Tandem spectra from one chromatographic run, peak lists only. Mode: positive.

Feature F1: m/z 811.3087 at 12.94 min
409.161 [4%]; 425.136 [100%]; 426.139 [25%]; 427.136 [11%]

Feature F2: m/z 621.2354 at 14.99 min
212.915 [61%]; 225.930 [46%]; 227.926 [100%]; 228.911 [70%]; 229.922 [71%]; 245.937 [76%]; 246.921 [41%]; 247.933 [47%]; 267.941 [41%]; 621.234 [64%]

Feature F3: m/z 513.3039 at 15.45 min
86.096 [6%]; 125.000 [6%]; 184.074 [43%]; 513.304 [100%]

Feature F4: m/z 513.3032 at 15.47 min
86.096 [1%]; 124.999 [1%]; 146.981 [1%]; 184.073 [10%]; 513.303 [100%]

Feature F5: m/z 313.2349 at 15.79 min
69.070 [14%]; 81.070 [10%]; 83.086 [11%]; 95.086 [10%]; 97.101 [6%]; 109.101 [6%]; 121.101 [8%]; 135.117 [8%]; 311.259 [19%]; 313.235 [100%]

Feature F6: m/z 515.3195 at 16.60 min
86.097 [14%]; 125.000 [14%]; 184.073 [100%]; 515.319 [27%]

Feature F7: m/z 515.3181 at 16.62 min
86.096 [13%]; 98.984 [4%]; 125.000 [14%]; 184.074 [100%]; 515.319 [28%]

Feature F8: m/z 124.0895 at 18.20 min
83.060 [8%]; 122.096 [25%]; 124.087 [100%]

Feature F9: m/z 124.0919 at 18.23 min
83.060 [18%]; 122.097 [100%]

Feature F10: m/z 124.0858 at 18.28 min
83.060 [5%]; 122.096 [21%]; 124.087 [100%]

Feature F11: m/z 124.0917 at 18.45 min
83.060 [25%]; 122.097 [100%]

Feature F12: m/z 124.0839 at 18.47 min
83.060 [5%]; 122.096 [24%]; 124.087 [100%]

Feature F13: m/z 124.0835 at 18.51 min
83.061 [4%]; 122.097 [24%]; 124.087 [100%]

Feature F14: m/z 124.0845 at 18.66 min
83.060 [6%]; 106.066 [4%]; 122.096 [32%]; 124.087 [100%]

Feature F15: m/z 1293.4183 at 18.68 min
512.182 [7%]; 541.187 [10%]; 542.194 [37%]; 543.201 [27%]; 544.205 [11%]; 571.197 [23%]; 572.201 [10%]; 647.214 [100%]; 648.218 [39%]; 649.220 [8%]

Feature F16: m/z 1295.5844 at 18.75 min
659.287 [100%]; 660.290 [37%]; 661.294 [8%]; 977.436 [10%]; 977.937 [10%]; 978.440 [6%]; 1295.583 [16%]

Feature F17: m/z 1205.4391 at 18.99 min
484.189 [8%]; 497.196 [10%]; 498.204 [34%]; 499.211 [27%]; 500.217 [12%]; 527.207 [21%]; 528.211 [8%]; 603.223 [100%]; 604.227 [38%]; 605.235 [14%]

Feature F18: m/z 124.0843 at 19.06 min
83.060 [4%]; 122.097 [29%]; 124.087 [100%]

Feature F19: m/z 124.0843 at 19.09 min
83.061 [5%]; 122.096 [33%]; 124.087 [100%]

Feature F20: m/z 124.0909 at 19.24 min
83.061 [4%]; 106.065 [4%]; 122.096 [37%]; 124.087 [100%]

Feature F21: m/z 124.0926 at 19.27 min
82.066 [12%]; 83.060 [13%]; 122.097 [100%]

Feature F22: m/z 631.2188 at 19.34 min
226.953 [9%]; 409.145 [7%]; 423.160 [7%]; 424.168 [12%]; 425.176 [12%]; 439.192 [8%]; 440.195 [6%]; 451.156 [6%]; 453.168 [5%]; 631.219 [100%]

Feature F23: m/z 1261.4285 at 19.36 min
499.210 [14%]; 523.178 [6%]; 526.196 [8%]; 527.205 [20%]; 528.214 [12%]; 555.203 [15%]; 587.226 [7%]; 631.219 [100%]; 632.222 [44%]; 633.225 [9%]

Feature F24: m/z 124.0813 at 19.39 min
83.061 [24%]; 106.065 [12%]; 122.097 [100%]

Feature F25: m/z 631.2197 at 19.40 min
226.952 [8%]; 409.145 [6%]; 423.160 [7%]; 424.167 [10%]; 425.175 [11%]; 426.179 [6%]; 439.190 [10%]; 451.156 [6%]; 452.163 [5%]; 631.218 [100%]

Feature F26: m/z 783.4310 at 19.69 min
184.074 [5%]; 783.428 [100%]

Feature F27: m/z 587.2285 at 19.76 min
424.165 [5%]; 425.175 [17%]; 426.181 [5%]; 439.190 [11%]; 440.196 [11%]; 441.206 [6%]; 455.222 [9%]; 467.184 [5%]; 543.241 [5%]; 587.229 [100%]

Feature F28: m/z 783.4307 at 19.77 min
184.074 [5%]; 329.028 [5%]; 555.221 [6%]; 783.429 [100%]

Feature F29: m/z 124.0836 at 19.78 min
83.060 [5%]; 122.097 [31%]; 124.087 [100%]

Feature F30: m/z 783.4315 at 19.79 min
184.074 [3%]; 329.028 [3%]; 555.220 [6%]; 783.429 [100%]

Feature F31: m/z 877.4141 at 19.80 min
877.414 [100%]

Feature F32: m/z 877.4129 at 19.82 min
329.028 [6%]; 575.189 [5%]; 877.413 [100%]

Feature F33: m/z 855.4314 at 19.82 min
345.204 [7%]; 399.250 [10%]; 625.262 [5%]; 629.417 [100%]; 630.420 [37%]; 631.420 [7%]; 855.429 [11%]

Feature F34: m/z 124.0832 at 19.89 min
79.055 [4%]; 83.060 [6%]; 122.096 [42%]; 124.087 [100%]

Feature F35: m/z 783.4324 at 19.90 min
184.073 [2%]; 198.965 [2%]; 329.028 [5%]; 555.220 [5%]; 783.430 [100%]

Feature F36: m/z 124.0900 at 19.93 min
77.038 [4%]; 83.060 [6%]; 106.065 [4%]; 122.097 [45%]; 124.087 [100%]

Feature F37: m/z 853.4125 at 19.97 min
286.990 [7%]; 329.029 [7%]; 575.190 [4%]; 783.430 [18%]; 784.431 [11%]; 851.466 [7%]; 853.414 [100%]

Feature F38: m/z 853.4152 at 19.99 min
198.965 [3%]; 270.986 [3%]; 286.990 [4%]; 329.028 [5%]; 575.189 [3%]; 783.428 [5%]; 784.434 [2%]; 851.460 [3%]; 853.414 [100%]

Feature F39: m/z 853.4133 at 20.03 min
198.966 [1%]; 228.975 [1%]; 270.986 [3%]; 286.986 [2%]; 288.996 [1%]; 329.027 [4%]; 575.189 [3%]; 605.237 [2%]; 783.429 [2%]; 853.414 [100%]

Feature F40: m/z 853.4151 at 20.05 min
198.965 [2%]; 228.976 [2%]; 270.986 [2%]; 286.982 [2%]; 329.028 [4%]; 575.189 [2%]; 605.237 [3%]; 783.426 [1%]; 851.465 [1%]; 853.413 [100%]

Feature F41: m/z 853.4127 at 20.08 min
168.954 [1%]; 198.965 [2%]; 270.986 [2%]; 286.987 [2%]; 288.997 [2%]; 329.028 [4%]; 575.190 [4%]; 605.238 [2%]; 783.431 [2%]; 853.414 [100%]

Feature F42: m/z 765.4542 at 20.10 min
195.004 [14%]; 285.242 [8%]; 311.259 [6%]; 489.246 [7%]; 765.454 [100%]

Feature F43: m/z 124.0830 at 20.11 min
83.061 [19%]; 106.065 [11%]; 122.097 [100%]

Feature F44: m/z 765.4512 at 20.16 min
195.003 [16%]; 285.242 [9%]; 311.259 [6%]; 511.256 [6%]; 521.457 [4%]; 765.454 [100%]

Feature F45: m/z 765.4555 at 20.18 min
195.003 [14%]; 285.243 [5%]; 311.258 [5%]; 489.246 [4%]; 763.450 [4%]; 765.454 [100%]

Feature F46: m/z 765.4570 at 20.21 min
195.003 [16%]; 285.242 [5%]; 311.260 [7%]; 489.245 [5%]; 765.455 [100%]

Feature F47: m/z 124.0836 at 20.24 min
82.065 [4%]; 83.060 [5%]; 122.096 [35%]; 124.087 [100%]

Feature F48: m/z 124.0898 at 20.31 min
79.054 [3%]; 83.061 [6%]; 106.065 [3%]; 122.097 [37%]; 124.087 [100%]

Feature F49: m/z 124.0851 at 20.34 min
83.060 [7%]; 106.065 [4%]; 122.096 [42%]; 124.087 [100%]

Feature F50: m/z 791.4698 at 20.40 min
489.245 [7%]; 543.292 [4%]; 563.461 [3%]; 791.470 [100%]

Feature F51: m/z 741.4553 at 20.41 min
195.003 [8%]; 489.244 [5%]; 571.474 [3%]; 741.456 [100%]

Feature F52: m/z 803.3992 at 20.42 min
184.074 [13%]; 329.027 [5%]; 581.418 [4%]; 803.399 [100%]

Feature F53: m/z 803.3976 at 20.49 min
184.074 [6%]; 198.965 [1%]; 270.986 [2%]; 329.027 [4%]; 555.219 [3%]; 575.189 [3%]; 803.399 [100%]

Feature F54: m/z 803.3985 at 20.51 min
168.955 [1%]; 184.074 [5%]; 228.975 [1%]; 270.988 [2%]; 329.027 [3%]; 555.220 [2%]; 575.188 [3%]; 803.399 [100%]

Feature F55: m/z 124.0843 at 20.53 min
79.054 [3%]; 83.060 [4%]; 106.066 [4%]; 122.097 [33%]; 124.087 [100%]

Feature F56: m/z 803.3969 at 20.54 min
184.074 [6%]; 329.028 [5%]; 555.219 [4%]; 575.189 [3%]; 803.398 [100%]

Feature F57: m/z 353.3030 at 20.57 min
353.303 [100%]

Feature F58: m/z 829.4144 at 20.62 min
90.977 [4%]; 226.952 [4%]; 283.019 [10%]; 329.030 [6%]; 575.192 [3%]; 761.477 [3%]; 829.414 [100%]

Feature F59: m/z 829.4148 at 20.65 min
198.966 [3%]; 270.987 [3%]; 283.019 [7%]; 329.027 [3%]; 575.189 [3%]; 581.236 [3%]; 761.484 [3%]; 829.414 [100%]

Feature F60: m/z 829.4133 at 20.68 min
270.986 [4%]; 283.020 [5%]; 329.028 [4%]; 607.433 [10%]; 829.415 [100%]

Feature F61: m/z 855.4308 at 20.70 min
270.988 [4%]; 329.028 [4%]; 577.204 [4%]; 605.236 [2%]; 855.431 [100%]

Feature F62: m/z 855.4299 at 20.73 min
228.975 [2%]; 270.986 [2%]; 286.983 [1%]; 329.028 [4%]; 577.205 [4%]; 578.209 [1%]; 605.238 [2%]; 855.430 [100%]

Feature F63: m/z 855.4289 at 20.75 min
168.955 [1%]; 198.965 [2%]; 270.988 [2%]; 286.981 [1%]; 329.028 [6%]; 577.206 [3%]; 855.430 [100%]

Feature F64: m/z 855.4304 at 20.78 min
198.966 [2%]; 270.985 [3%]; 286.980 [2%]; 288.996 [2%]; 329.027 [5%]; 577.205 [2%]; 605.238 [2%]; 855.429 [100%]

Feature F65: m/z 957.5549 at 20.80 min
81.070 [2%]; 85.029 [2%]; 655.330 [2%]; 957.555 [100%]

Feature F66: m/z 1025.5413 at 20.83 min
957.555 [100%]; 958.558 [61%]; 959.561 [16%]; 960.562 [5%]

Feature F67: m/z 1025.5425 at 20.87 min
957.554 [100%]; 958.558 [54%]; 959.562 [15%]; 960.560 [5%]

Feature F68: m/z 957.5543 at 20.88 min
61.028 [1%]; 69.033 [1%]; 73.028 [2%]; 81.033 [1%]; 85.029 [2%]; 91.040 [1%]; 97.028 [2%]; 243.084 [1%]; 655.330 [2%]; 957.556 [100%]

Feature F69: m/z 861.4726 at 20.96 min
491.261 [4%]; 793.487 [100%]; 794.490 [49%]; 795.492 [17%]

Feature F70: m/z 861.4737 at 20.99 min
793.486 [100%]; 794.489 [49%]; 795.491 [13%]; 815.470 [3%]

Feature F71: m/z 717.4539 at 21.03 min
226.951 [7%]; 242.927 [5%]; 489.246 [10%]; 717.455 [100%]

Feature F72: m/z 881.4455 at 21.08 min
603.222 [5%]; 881.446 [100%]

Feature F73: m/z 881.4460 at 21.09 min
226.953 [4%]; 329.028 [5%]; 881.445 [100%]

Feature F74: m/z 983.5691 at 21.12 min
983.570 [100%]

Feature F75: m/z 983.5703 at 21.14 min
983.569 [100%]

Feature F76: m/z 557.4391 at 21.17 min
81.070 [5%]; 91.054 [5%]; 93.070 [6%]; 133.101 [5%]; 213.164 [4%]; 216.924 [4%]; 231.175 [8%]; 305.211 [4%]; 311.258 [14%]; 557.439 [100%]

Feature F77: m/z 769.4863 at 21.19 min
90.976 [7%]; 226.952 [16%]; 294.938 [3%]; 362.926 [6%]; 491.260 [6%]; 769.485 [100%]

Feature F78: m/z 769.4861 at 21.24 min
90.977 [7%]; 93.070 [3%]; 158.965 [2%]; 226.952 [16%]; 294.940 [2%]; 362.928 [6%]; 430.913 [4%]; 491.262 [6%]; 519.290 [2%]; 769.486 [100%]

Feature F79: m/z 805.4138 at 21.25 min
184.073 [5%]; 226.951 [4%]; 577.207 [4%]; 805.413 [100%]

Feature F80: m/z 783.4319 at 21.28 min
325.235 [6%]; 347.218 [7%]; 551.248 [6%]; 557.417 [100%]; 558.421 [38%]; 559.423 [9%]; 783.431 [24%]

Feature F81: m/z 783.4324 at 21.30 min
325.235 [6%]; 347.220 [7%]; 551.248 [8%]; 557.418 [100%]; 558.421 [32%]; 559.424 [8%]; 573.234 [6%]; 783.433 [23%]

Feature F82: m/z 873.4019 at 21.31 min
329.029 [6%]; 805.413 [100%]; 806.417 [42%]; 807.413 [13%]; 871.683 [4%]

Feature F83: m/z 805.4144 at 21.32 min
184.074 [2%]; 198.965 [1%]; 270.985 [2%]; 286.981 [1%]; 288.998 [1%]; 329.028 [4%]; 555.221 [4%]; 577.205 [3%]; 805.415 [100%]

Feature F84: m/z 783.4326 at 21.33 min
164.920 [4%]; 232.908 [5%]; 325.236 [8%]; 347.221 [6%]; 551.250 [9%]; 557.418 [100%]; 558.421 [37%]; 559.422 [5%]; 573.233 [5%]; 783.432 [23%]

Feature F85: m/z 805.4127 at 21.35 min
168.954 [1%]; 184.073 [1%]; 228.976 [1%]; 270.987 [2%]; 286.982 [1%]; 329.027 [3%]; 555.220 [3%]; 577.204 [3%]; 805.414 [100%]

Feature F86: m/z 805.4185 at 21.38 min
228.976 [2%]; 270.986 [2%]; 329.028 [4%]; 555.220 [3%]; 577.204 [3%]; 805.413 [100%]

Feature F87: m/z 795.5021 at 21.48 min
97.028 [2%]; 493.278 [3%]; 795.502 [100%]

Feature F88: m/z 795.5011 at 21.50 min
85.028 [1%]; 91.055 [1%]; 95.085 [2%]; 491.261 [3%]; 493.277 [5%]; 795.502 [100%]

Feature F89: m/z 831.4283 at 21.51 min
329.029 [4%]; 831.430 [100%]

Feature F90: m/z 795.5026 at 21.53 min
491.263 [2%]; 493.278 [3%]; 795.502 [100%]

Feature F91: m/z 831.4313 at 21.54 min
226.952 [4%]; 329.028 [5%]; 581.237 [4%]; 831.429 [100%]

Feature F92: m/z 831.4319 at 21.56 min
226.952 [4%]; 329.028 [6%]; 831.429 [100%]

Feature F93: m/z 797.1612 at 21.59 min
226.952 [6%]; 493.278 [6%]; 795.502 [100%]; 797.163 [6%]

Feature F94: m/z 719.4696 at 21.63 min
226.951 [2%]; 242.925 [1%]; 469.278 [3%]; 491.261 [6%]; 719.469 [100%]

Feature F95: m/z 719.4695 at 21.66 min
85.029 [2%]; 226.951 [3%]; 242.924 [2%]; 469.277 [3%]; 491.260 [7%]; 719.469 [100%]

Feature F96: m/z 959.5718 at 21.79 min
226.951 [6%]; 959.569 [100%]

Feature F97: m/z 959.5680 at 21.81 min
85.028 [5%]; 226.951 [5%]; 959.569 [100%]

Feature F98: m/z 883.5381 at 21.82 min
85.028 [5%]; 226.952 [5%]; 883.539 [100%]

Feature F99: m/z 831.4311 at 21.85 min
226.952 [6%]; 831.429 [100%]

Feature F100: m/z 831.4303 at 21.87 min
226.952 [6%]; 329.029 [4%]; 831.430 [100%]

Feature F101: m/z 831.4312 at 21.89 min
90.977 [4%]; 226.952 [7%]; 329.028 [4%]; 831.431 [100%]

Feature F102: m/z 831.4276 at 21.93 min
226.952 [6%]; 329.028 [5%]; 831.430 [100%]

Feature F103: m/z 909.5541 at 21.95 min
90.977 [11%]; 226.952 [8%]; 362.927 [9%]; 430.915 [9%]; 909.555 [100%]

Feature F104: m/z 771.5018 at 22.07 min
90.977 [25%]; 158.965 [5%]; 226.952 [63%]; 294.941 [9%]; 362.926 [20%]; 430.914 [10%]; 489.245 [4%]; 771.502 [100%]

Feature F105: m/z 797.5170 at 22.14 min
226.951 [5%]; 495.292 [5%]; 797.517 [100%]

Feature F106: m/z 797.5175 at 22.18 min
90.977 [5%]; 226.951 [5%]; 495.294 [6%]; 797.518 [100%]

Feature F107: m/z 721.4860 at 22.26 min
85.028 [5%]; 226.952 [8%]; 721.486 [100%]

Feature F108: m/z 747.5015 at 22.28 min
493.278 [5%]; 495.292 [3%]; 747.502 [100%]

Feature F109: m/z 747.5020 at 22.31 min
493.278 [3%]; 495.295 [3%]; 747.502 [100%]

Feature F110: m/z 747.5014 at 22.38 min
519.292 [3%]; 747.501 [100%]

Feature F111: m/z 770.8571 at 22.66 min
90.977 [52%]; 158.964 [7%]; 226.951 [100%]; 294.939 [10%]; 362.926 [42%]; 430.914 [22%]

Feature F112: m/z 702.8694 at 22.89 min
90.977 [36%]; 158.964 [10%]; 226.952 [100%]; 227.954 [4%]; 294.939 [9%]; 362.926 [29%]; 430.912 [8%]

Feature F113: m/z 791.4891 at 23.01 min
226.952 [5%]; 723.501 [100%]; 724.506 [47%]; 725.508 [11%]

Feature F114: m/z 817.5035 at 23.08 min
749.516 [100%]; 750.520 [51%]; 751.523 [10%]; 771.500 [4%]

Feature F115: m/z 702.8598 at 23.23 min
90.977 [42%]; 158.964 [9%]; 226.952 [100%]; 227.955 [4%]; 294.939 [13%]; 362.927 [29%]; 430.915 [7%]

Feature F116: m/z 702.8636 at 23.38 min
90.977 [30%]; 158.964 [10%]; 226.952 [100%]; 294.939 [10%]; 362.927 [23%]; 430.914 [7%]

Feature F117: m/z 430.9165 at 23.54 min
90.977 [65%]; 158.964 [85%]; 226.952 [100%]; 227.956 [4%]; 429.319 [28%]

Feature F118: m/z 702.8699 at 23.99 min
90.977 [34%]; 158.964 [9%]; 226.952 [100%]; 227.955 [5%]; 294.940 [9%]; 362.927 [27%]; 430.914 [6%]

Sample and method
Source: Pseudo-nitzschia multistriata
MS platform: Bruker Daltonics maXis series
Study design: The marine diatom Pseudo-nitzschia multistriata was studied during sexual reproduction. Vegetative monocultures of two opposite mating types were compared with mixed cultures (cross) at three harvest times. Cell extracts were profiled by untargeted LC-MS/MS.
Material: cell pellet endo-metabolites
Medium: artificial sea water
Title: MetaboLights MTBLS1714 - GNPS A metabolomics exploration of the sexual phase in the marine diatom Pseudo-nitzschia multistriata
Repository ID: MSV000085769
